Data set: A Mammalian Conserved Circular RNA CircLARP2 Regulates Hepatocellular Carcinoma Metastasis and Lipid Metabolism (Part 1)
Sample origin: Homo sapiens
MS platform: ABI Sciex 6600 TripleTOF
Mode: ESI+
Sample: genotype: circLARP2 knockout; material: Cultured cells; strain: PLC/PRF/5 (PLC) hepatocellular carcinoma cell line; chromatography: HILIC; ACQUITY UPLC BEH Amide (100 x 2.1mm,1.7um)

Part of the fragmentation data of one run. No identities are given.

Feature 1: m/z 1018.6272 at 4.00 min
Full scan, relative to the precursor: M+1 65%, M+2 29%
1018.619 [100]
465.235 [7]
645.278 [3]

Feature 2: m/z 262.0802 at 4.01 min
46.064 [100]
72.077 [67]
84.040 [67]
40.964 [33]
72.074 [33]
118.090 [33]
125.030 [33]
129.096 [33]

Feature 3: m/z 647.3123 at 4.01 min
467.237 [100]
467.252 [67]
629.322 [67]
283.011 [33]
342.305 [33]
387.279 [33]
387.307 [33]
466.247 [33]
485.278 [33]

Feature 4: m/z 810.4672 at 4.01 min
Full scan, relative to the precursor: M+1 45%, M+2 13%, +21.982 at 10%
184.068 [100]
807.934 [25]
807.974 [17]
792.444 [8]
807.902 [8]

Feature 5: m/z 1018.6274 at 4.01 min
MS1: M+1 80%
1018.637 [100]
810.473 [10]
810.433 [7]
810.497 [7]

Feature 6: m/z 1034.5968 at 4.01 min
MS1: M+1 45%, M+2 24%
1034.589 [100]
1018.655 [9]
1018.597 [5]

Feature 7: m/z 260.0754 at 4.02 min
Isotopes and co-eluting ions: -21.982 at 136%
260.071 [100]
216.047 [73]
157.054 [12]
216.061 [12]

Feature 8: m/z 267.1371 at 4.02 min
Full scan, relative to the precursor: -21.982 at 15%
46.066 [100]
163.037 [31]
91.026 [12]
117.031 [9]
84.047 [5]
126.053 [5]
130.049 [5]
138.045 [5]
144.066 [5]

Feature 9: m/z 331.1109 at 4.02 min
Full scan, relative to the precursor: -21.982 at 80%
211.071 [100]
98.983 [40]
194.041 [40]
211.053 [40]
143.036 [20]
153.027 [20]
331.112 [20]

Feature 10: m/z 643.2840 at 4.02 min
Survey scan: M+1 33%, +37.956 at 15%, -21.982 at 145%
643.292 [100]
463.240 [23]
286.985 [8]
625.303 [8]
283.012 [5]
401.269 [5]
481.246 [5]
265.008 [3]
283.023 [3]
286.969 [3]
401.250 [3]
590.285 [3]
621.300 [3]

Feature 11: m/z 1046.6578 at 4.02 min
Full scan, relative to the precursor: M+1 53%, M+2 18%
1043.332 [100]
1045.025 [100]

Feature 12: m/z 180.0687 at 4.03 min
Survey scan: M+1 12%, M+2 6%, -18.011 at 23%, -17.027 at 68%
91.016 [100]
135.100 [100]
62.991 [67]
81.056 [67]
91.023 [67]
106.068 [67]
116.033 [67]
134.095 [67]
44.978 [33]
58.993 [33]
60.985 [33]
73.012 [33]
73.028 [33]
79.050 [33]
80.052 [33]
85.030 [33]
91.052 [33]
134.054 [33]
134.067 [33]
151.059 [33]
152.073 [33]
